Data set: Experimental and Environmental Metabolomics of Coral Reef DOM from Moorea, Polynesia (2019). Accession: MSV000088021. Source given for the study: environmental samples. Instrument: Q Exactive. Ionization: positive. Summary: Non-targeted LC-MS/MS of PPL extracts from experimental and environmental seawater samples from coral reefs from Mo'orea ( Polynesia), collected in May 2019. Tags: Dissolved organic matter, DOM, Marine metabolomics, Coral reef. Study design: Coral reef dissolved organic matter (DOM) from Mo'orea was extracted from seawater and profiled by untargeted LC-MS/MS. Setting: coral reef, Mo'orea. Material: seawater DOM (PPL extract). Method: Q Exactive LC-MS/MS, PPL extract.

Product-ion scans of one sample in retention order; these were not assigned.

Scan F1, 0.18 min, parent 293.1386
275.1291 100
247.1319 89
229.1223 87
187.1119 74
201.0914 64
233.1168 63
173.0964 62
159.1176 59
145.1015 57
215.1073 52
201.1274 52
133.1013 48
157.1012 45
159.0811 45
119.0858 43
219.1385 43
191.1066 42
247.0965 42
131.0856 41
257.1169 40
183.1178 40
173.1331 37
177.0916 35
205.1226 35
161.0966 34
229.0874 34
275.1656 32
247.1699 32

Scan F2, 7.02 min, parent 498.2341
463.1955 100
135.0806 60
385.1627 57
403.1759 56
95.0493 49
99.0442 49
431.1704 48
449.1815 48
119.0857 47
445.1759 47
109.0651 47
417.1942 47
133.1012 44
83.0494 43
159.1173 42
89.0599 41
435.2065 41
107.0857 41
95.0857 40
481.2086 40
81.0702 39
343.1546 38
163.0760 38
173.0967 37
161.0961 37
445.2277 37
171.1170 35
177.0914 35

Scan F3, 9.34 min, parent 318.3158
113.0598 100
318.3155 96

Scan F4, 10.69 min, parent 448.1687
320.2563 100
103.0754 28
